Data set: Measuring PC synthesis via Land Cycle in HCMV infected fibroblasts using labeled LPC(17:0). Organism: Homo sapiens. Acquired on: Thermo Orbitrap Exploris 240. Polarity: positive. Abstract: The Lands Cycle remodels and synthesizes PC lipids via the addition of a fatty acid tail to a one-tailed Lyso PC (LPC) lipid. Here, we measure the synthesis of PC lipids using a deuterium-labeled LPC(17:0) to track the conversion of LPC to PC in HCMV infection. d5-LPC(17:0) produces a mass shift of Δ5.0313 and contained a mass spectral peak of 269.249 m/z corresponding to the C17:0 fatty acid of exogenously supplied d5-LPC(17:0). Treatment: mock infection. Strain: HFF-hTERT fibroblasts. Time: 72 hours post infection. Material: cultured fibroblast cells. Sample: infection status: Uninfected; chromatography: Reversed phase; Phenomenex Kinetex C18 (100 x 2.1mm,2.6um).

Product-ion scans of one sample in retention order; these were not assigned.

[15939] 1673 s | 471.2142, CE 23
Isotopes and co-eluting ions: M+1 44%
m/z Abund
471.2145 100
324.2678 10
450.1685 10
66.0320 9

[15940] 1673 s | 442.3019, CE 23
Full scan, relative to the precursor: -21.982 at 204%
m/z Abund
442.3010 100
314.0529 8
329.7600 8
287.2852 8
357.7553 7
261.2486 7
74.9222 7
77.9192 7

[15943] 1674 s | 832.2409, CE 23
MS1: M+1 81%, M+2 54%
m/z Abund
355.0702 100
299.0622 22
429.0883 12
415.0369 12
503.1084 11
281.0512 10
239.0954 10
356.0699 7
236.0429 7
359.0284 6
129.0264 6
688.2111 6

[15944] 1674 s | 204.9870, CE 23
m/z Abund
204.9867 100
71.0489 10

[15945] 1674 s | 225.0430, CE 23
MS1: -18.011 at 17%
m/z Abund
225.0429 100
98.9048 23
100.9523 23
63.0097 20
72.0248 20
101.9907 17

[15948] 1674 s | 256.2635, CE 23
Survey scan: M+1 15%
m/z Abund
256.2633 100

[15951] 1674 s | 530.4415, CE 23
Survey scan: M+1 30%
m/z Abund
75.0535 100
63.8898 96
435.0079 92
515.1465 89
330.1769 85
58.9754 84
432.9401 80

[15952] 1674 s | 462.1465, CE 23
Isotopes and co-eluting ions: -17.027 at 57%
m/z Abund
202.0657 100
65.0331 76
118.9795 67
210.1950 64

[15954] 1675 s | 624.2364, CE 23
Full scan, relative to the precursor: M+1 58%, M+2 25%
m/z Abund
295.1030 100
202.0656 82
309.0649 63
104.1134 57
300.3183 52
88.9781 52
296.7760 47

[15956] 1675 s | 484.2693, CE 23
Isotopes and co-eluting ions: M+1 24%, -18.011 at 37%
m/z Abund
484.2758 100
165.0479 28
298.7072 26
239.2974 25
184.0104 24
121.9452 24
126.9798 24
187.9759 23

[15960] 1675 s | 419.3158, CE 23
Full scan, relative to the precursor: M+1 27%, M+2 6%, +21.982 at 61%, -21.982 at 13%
m/z Abund
335.2558 100
399.8083 92
60.0259 87
292.2885 87
277.7546 77
183.0332 75
80.0971 73

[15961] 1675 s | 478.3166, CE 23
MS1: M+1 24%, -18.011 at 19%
m/z Abund
398.2561 100
233.7337 99
460.6833 91
57.9059 87
65.0352 81

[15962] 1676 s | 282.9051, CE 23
m/z Abund
86.9314 100
256.1180 82
144.0556 78
140.1659 77
56.9724 77
264.2992 76
73.0980 73
52.9871 66

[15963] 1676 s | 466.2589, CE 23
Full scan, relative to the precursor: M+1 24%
m/z Abund
230.7517 100
112.9568 95
69.9778 88
66.9667 88

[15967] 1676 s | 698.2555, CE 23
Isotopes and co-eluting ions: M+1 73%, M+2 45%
m/z Abund
239.0953 100
295.1027 72
369.1224 48
221.0842 29
108.9737 27
299.0624 26
151.0435 26
201.1441 25
290.2761 23
135.9970 22
249.2842 22

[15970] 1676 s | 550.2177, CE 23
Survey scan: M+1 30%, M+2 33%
m/z Abund
483.0329 100
334.2582 97
546.1144 90
328.7025 89
384.3234 88
170.0195 82
82.1103 82

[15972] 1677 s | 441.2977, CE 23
m/z Abund
441.2969 100
120.0312 4
136.1291 4
281.7212 4
365.8057 4
359.0756 4
257.8141 4
90.9623 4

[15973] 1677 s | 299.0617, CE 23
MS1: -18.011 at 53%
m/z Abund
299.0618 100
225.1281 54
68.9419 49
134.1784 44
123.8482 36
243.7974 36
134.1012 34

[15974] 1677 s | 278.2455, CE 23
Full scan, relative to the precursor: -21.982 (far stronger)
m/z Abund
278.2461 100
76.0590 31
165.0713 28
266.0615 27

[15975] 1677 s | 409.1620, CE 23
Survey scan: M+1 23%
m/z Abund
409.1622 100
155.1765 13
392.7850 12
344.9008 11
81.0470 11

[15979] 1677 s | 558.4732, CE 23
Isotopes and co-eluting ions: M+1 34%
m/z Abund
84.9656 100
532.0695 83
443.3102 79
477.3145 79
223.8167 78
139.1035 76
115.1155 73
97.9652 73

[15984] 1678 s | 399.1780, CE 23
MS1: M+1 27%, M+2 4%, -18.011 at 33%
m/z Abund
399.1777 100
216.1023 1
304.7199 1
219.1508 1
156.1464 1
215.9985 1
136.8272 1

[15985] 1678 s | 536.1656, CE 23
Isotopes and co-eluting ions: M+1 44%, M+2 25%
m/z Abund
299.0620 100
415.0356 48
503.1079 30
281.0511 23
512.2182 23
177.8634 22
167.9818 21
113.0490 20
184.0147 20

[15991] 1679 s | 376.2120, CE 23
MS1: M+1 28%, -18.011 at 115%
m/z Abund
75.3866 100
376.2091 98
51.4728 96
78.5219 94
130.3838 93
76.4719 92
64.5312 90
173.2117 89
76.4805 87
108.5319 84
118.2997 78

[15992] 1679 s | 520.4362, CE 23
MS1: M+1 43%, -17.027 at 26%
m/z Abund
244.2091 100
264.0008 99
254.7734 98
435.1802 94
166.0600 88
92.0671 83

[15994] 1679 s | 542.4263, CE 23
m/z Abund
84.6953 100
88.9782 94
61.1706 82
57.4074 80
378.4805 79
92.1217 78
140.0997 78

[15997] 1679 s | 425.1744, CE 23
m/z Abund
425.1743 100
53.0494 19
137.9955 16

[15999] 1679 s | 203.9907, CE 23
m/z Abund
203.9904 100
88.1039 15
62.0292 15

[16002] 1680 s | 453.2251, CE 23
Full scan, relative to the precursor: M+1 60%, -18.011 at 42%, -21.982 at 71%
m/z Abund
453.2242 100
188.2117 19
129.4895 16
87.3453 16
154.6115 16
89.4181 16
82.3041 15

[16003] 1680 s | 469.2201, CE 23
m/z Abund
469.2195 100
291.0953 22

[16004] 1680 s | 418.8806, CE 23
m/z Abund
103.7825 100
156.0983 90
111.3446 87
187.5050 86
285.8818 81
91.3290 78
273.5315 74
240.9410 74
274.4709 69

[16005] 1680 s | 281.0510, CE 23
m/z Abund
281.0513 100
140.1354 38
142.1065 35
61.9972 35
162.8683 34
165.9545 31

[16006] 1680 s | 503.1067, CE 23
m/z Abund
299.0620 100
415.0367 60
281.0507 35
149.0446 26
273.7346 20
57.0188 19
450.2144 18
123.0136 18
503.1070 17

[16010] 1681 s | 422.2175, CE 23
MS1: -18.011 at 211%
m/z Abund
169.9161 100
98.0025 99
317.0154 98
65.9833 93
375.8336 91

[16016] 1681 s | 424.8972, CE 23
m/z Abund
387.8070 100
274.3173 84

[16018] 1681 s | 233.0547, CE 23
m/z Abund
233.0543 100
88.9781 19
62.0498 9

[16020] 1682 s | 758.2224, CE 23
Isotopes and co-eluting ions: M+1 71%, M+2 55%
m/z Abund
299.0616 100
429.0886 68
503.1071 54
355.0698 47
415.0363 42
359.0282 37
281.0505 32
239.0946 24
221.0845 17
167.0558 12
225.0436 10
149.0450 8
758.2238 8
184.0734 7
295.1030 7
341.0192 5
429.1236 5
223.0637 4
344.9788 4
88.9783 4
313.1146 4
304.7470 4
369.1212 4
258.3095 3
251.8264 3
89.8809 3
313.3203 3
164.9615 3

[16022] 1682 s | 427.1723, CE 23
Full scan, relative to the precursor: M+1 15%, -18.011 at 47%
m/z Abund
427.1724 100
176.9737 11
233.2109 11
165.9651 11
187.9899 10
131.8215 10
124.8441 10

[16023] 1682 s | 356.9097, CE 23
m/z Abund
68.5593 100
92.8350 92
53.2913 92
64.4218 88
72.0083 86
136.7947 85
71.7748 82
68.4874 81
127.9735 78

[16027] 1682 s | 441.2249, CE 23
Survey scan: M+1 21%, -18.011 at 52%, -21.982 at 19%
m/z Abund
441.2245 100
251.7143 3
83.0243 3
58.9577 3
350.2273 3
381.9767 2
109.9618 2
393.6950 2
415.1266 2
373.2218 2
405.3939 2

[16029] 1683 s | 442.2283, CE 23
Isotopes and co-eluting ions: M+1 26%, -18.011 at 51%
m/z Abund
442.2278 100
344.2439 10
93.0243 9
55.0581 9
244.2711 8
79.0784 8

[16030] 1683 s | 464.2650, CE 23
m/z Abund
74.5425 100
225.9979 99
81.7694 82
95.0765 82
114.9861 81
51.1455 74
93.6480 74
129.5648 73

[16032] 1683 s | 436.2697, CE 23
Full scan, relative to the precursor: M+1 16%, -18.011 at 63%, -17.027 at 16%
m/z Abund
416.6838 100
57.9647 98
375.8286 91
308.9068 86

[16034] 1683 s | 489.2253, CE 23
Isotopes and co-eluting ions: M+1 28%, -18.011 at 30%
m/z Abund
489.2258 100
202.0889 9
459.5421 6
392.8492 5
84.8858 5

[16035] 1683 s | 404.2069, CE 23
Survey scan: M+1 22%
m/z Abund
81.0759 100
88.9783 90
367.3347 82
316.9823 82
197.1966 81
136.8937 81
294.8847 79
357.3160 76
384.6997 72

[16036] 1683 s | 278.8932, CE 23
m/z Abund
149.0235 100
71.9296 52
193.1958 50

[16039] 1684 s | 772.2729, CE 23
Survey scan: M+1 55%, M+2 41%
m/z Abund
622.5566 100
144.0421 95
81.9727 94
80.9482 93
605.2950 80
426.9351 79
389.3301 79
239.0952 75

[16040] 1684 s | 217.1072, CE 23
m/z Abund
217.1080 100
155.0703 20
185.2015 14
179.8637 12
108.8597 10

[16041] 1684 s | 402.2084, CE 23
m/z Abund
80.6510 100
232.7683 91
280.2212 90
200.7160 87
225.7247 86
92.7298 86
54.7000 82
100.5202 81
92.7036 81

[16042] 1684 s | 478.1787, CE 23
m/z Abund
181.1949 100
117.9712 81
454.7393 79
98.0405 69

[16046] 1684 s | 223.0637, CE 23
m/z Abund
223.0634 100
158.0004 14
128.9278 13
214.9621 12
176.9241 11
